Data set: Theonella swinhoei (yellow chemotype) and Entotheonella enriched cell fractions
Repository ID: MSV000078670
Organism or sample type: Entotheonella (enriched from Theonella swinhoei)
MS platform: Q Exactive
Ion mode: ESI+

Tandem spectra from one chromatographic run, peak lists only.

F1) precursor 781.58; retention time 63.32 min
```
> 393.297 [100]
> 175.133 [46]
> 413.266 [46]
> 233.175 [24]
> 301.141 [11]
> 299.061 [11]
> 285.008 [10]
> 679.460 [9]
> 621.419 [9]
> 737.501 [8]
```

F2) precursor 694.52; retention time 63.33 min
```
> 149.023 [100]
> 175.133 [94]
> 157.086 [50]
> 233.175 [45]
> 413.266 [42]
> 157.122 [39]
> 167.034 [14]
> 301.141 [12]
> 219.174 [11]
> 414.269 [11]
```

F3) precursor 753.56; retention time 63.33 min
```
> 175.133 [100]
> 233.174 [51]
> 157.122 [41]
> 299.061 [27]
> 225.043 [23]
> 447.294 [22]
> 563.376 [22]
> 621.418 [20]
> 285.010 [18]
> 737.503 [17]
```

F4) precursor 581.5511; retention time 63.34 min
```
> 59.050 [100]
> 57.071 [29]
> 71.086 [28]
> 57.034 [27]
> 85.102 [19]
> 95.086 [18]
> 81.071 [17]
> 87.045 [17]
> 83.086 [17]
> 117.091 [16]
```

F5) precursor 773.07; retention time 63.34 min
```
> 184.073 [100]
> 175.133 [92]
> 233.175 [39]
> 383.204 [33]
> 413.267 [29]
> 679.458 [21]
> 621.417 [16]
> 737.500 [15]
> 447.292 [14]
> 291.216 [13]
```

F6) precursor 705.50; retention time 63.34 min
```
> 453.218 [100]
> 327.078 [91]
> 579.360 [66]
> 175.133 [34]
> 454.222 [33]
> 580.363 [33]
> 705.499 [25]
> 328.081 [19]
> 157.122 [15]
> 233.175 [13]
```

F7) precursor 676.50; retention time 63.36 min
```
> 175.133 [100]
> 233.175 [50]
> 157.122 [44]
> 149.023 [41]
> 505.335 [16]
> 621.420 [14]
> 447.293 [13]
> 288.289 [13]
> 563.376 [13]
> 291.214 [11]
```

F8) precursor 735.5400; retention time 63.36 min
```
> 175.133 [100]
> 184.073 [46]
> 233.175 [45]
> 157.122 [41]
> 677.460 [25]
> 174.992 [23]
> 505.334 [18]
> 621.419 [18]
> 679.462 [18]
> 551.320 [14]
```

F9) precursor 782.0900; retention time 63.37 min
```
> 393.297 [100]
> 413.266 [45]
> 175.133 [35]
> 233.175 [16]
> 679.460 [12]
> 563.377 [12]
> 737.502 [12]
> 505.333 [12]
> 447.292 [11]
> 621.419 [11]
```

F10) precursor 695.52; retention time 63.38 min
```
> 175.133 [100]
> 149.023 [89]
> 693.559 [57]
> 233.175 [45]
> 413.266 [43]
> 157.086 [43]
> 157.122 [40]
> 505.334 [22]
> 447.292 [22]
> 679.459 [21]
```

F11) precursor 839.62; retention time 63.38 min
```
> 175.133 [100]
> 184.073 [91]
> 261.221 [49]
> 233.174 [49]
> 413.264 [25]
> 191.143 [24]
> 795.545 [22]
> 285.008 [19]
> 299.062 [19]
> 621.416 [19]
```

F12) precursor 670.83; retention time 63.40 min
```
> 296.295 [100]
> 149.023 [82]
> 278.284 [49]
> 314.305 [34]
> 175.133 [28]
> 227.200 [24]
> 297.298 [21]
> 634.613 [17]
> 652.624 [16]
> 279.268 [13]
```

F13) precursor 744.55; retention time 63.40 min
```
> 175.133 [100]
> 299.062 [74]
> 233.175 [44]
> 184.073 [42]
> 157.122 [42]
> 285.009 [34]
> 359.028 [34]
> 300.062 [33]
> 413.266 [24]
> 301.059 [24]
```

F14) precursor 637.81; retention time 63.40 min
```
> 175.133 [100]
> 233.175 [46]
> 157.122 [39]
> 149.023 [37]
> 310.310 [23]
> 447.292 [21]
> 505.334 [19]
> 563.377 [18]
> 621.418 [18]
> 389.251 [17]
```

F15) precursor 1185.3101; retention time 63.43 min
```
> 299.061 [100]
> 359.028 [85]
> 285.009 [46]
> 355.070 [32]
> 344.976 [23]
> 300.062 [20]
> 360.028 [20]
> 281.050 [14]
> 418.994 [10]
> 341.017 [9]
```

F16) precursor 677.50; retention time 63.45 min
```
> 175.133 [100]
> 157.122 [48]
> 233.174 [40]
> 621.418 [24]
> 447.292 [24]
> 563.377 [21]
> 149.023 [20]
> 505.335 [20]
> 288.290 [18]
> 389.251 [18]
```

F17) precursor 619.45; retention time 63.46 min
```
> 175.133 [100]
> 157.122 [48]
> 233.174 [36]
> 306.279 [27]
> 447.292 [17]
> 505.332 [17]
> 389.249 [13]
> 149.024 [12]
> 176.136 [11]
> 294.279 [10]
```

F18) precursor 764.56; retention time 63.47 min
```
> 175.133 [100]
> 579.360 [85]
> 453.219 [79]
> 184.073 [48]
> 233.175 [45]
> 393.297 [45]
> 327.077 [45]
> 705.499 [45]
> 580.364 [30]
> 299.061 [29]
```

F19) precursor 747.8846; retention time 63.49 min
```
> 675.454 [100]
> 549.313 [51]
> 676.457 [50]
> 175.133 [42]
> 184.073 [40]
> 233.175 [20]
> 550.317 [19]
> 157.122 [15]
> 423.172 [14]
> 299.061 [13]
```

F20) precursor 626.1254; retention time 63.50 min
```
> 227.200 [100]
> 175.133 [83]
> 149.023 [77]
> 157.122 [40]
> 233.175 [34]
> 341.305 [16]
> 621.417 [15]
> 593.549 [15]
> 327.289 [14]
> 591.534 [14]
```

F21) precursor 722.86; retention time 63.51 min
```
> 579.360 [100]
> 453.219 [85]
> 705.500 [68]
> 175.133 [51]
> 327.078 [48]
> 580.363 [46]
> 706.504 [38]
> 454.222 [28]
> 233.175 [24]
> 157.122 [22]
```

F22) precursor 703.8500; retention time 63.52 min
```
> 453.219 [100]
> 327.078 [78]
> 579.360 [73]
> 175.133 [19]
> 233.175 [9]
> 149.023 [8]
> 157.122 [7]
> 312.326 [7]
> 679.460 [6]
> 621.417 [6]
```

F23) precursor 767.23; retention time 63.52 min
```
> 299.061 [100]
> 285.009 [76]
> 355.070 [61]
> 359.028 [61]
> 225.043 [59]
> 223.064 [29]
> 300.062 [26]
> 356.070 [20]
> 360.028 [19]
> 286.010 [18]
```

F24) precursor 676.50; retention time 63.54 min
```
> 175.133 [100]
> 233.175 [45]
> 157.122 [38]
> 149.023 [30]
> 563.377 [24]
> 621.421 [22]
> 505.335 [20]
> 447.292 [19]
> 176.136 [13]
> 389.254 [13]
```

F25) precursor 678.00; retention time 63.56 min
```
> 175.133 [100]
> 157.122 [46]
> 233.174 [44]
> 495.267 [24]
> 149.023 [18]
> 447.294 [15]
> 551.327 [13]
> 621.423 [13]
> 563.376 [13]
> 505.336 [12]
```

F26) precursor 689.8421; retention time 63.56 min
```
> 313.273 [100]
> 341.305 [98]
> 175.133 [47]
> 342.308 [27]
> 314.277 [26]
> 233.174 [21]
> 157.122 [16]
> 149.023 [15]
> 239.237 [11]
> 413.267 [10]
```

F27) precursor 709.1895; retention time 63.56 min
```
> 175.133 [100]
> 233.174 [46]
> 157.122 [42]
> 328.081 [25]
> 454.222 [24]
> 581.367 [24]
> 455.225 [21]
> 327.077 [21]
> 149.023 [13]
> 707.506 [11]
```

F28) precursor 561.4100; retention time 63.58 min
```
> 117.091 [100]
> 171.099 [70]
> 175.133 [65]
> 413.266 [53]
> 173.079 [34]
> 157.122 [29]
> 233.175 [23]
> 301.140 [15]
> 149.023 [14]
> 447.292 [10]
```

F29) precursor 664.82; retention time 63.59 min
```
> 175.133 [100]
> 359.028 [54]
> 157.122 [48]
> 233.174 [44]
> 495.265 [42]
> 311.295 [19]
> 496.270 [18]
> 149.023 [15]
> 621.418 [15]
> 439.201 [14]
```

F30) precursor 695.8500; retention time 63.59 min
```
> 175.133 [100]
> 693.560 [81]
> 149.023 [77]
> 233.175 [54]
> 157.122 [44]
> 413.266 [40]
> 157.086 [32]
> 447.293 [30]
> 679.461 [30]
> 563.376 [29]
```
